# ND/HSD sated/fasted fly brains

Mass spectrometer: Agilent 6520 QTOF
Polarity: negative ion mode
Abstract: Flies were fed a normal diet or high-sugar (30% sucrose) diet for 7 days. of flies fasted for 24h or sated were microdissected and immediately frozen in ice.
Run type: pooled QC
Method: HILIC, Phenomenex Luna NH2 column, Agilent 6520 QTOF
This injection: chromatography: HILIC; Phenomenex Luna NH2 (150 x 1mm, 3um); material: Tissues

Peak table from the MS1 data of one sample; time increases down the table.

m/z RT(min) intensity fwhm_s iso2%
292.890 0.17 1.9e3 48 -
233.047 0.17 1.4e3 7 -
214.912 0.19 7.1e2 12 -
1031.986 0.20 7.0e2 7 -
235.184 0.24 7.3e2 9 -
255.235 0.29 2.0e3 16 -
199.172 0.34 6.8e2 9 -
233.925 0.37 1.1e3 8 -
120.038 0.39 9.7e2 31 -
352.857 0.39 6.9e2 17 -
233.047 0.44 1.4e3 14 -
270.883 0.49 1.2e3 25 -
235.184 0.52 6.8e2 7 -
156.950 0.64 1.4e3 61 -
214.915 0.64 7.4e2 11 -
288.908 0.70 1.4e3 18 -
193.053 0.70 9.6e2 21 -
285.045 0.72 1.0e3 28 -
270.879 0.72 1.0e3 13 -
177.037 0.72 9.2e2 11 -
174.954 0.74 2.1e3 56 -
150.934 0.75 7.2e2 24 -
171.138 0.84 1.3e3 46 -
120.038 0.87 7.7e2 69 -
352.854 0.89 8.3e2 38 -
270.879 0.90 1.5e3 6 -
247.050 0.95 1.6e3 45 -
214.911 0.95 1.3e3 9 -
177.041 0.99 7.0e2 8 -
958.967 1.00 9.4e2 17 -
199.170 1.00 7.3e2 36 -
285.100 1.02 1.5e3 67 -
138.942 1.04 1.2e3 27 -
177.038 1.05 8.2e2 9 -
176.928 1.07 1.1e3 40 -
287.910 1.07 7.9e2 44 -
285.044 1.09 9.7e2 61 -
337.898 1.09 7.2e2 15 -
121.029 1.12 7.1e2 57 -
285.047 1.15 9.7e2 22 -
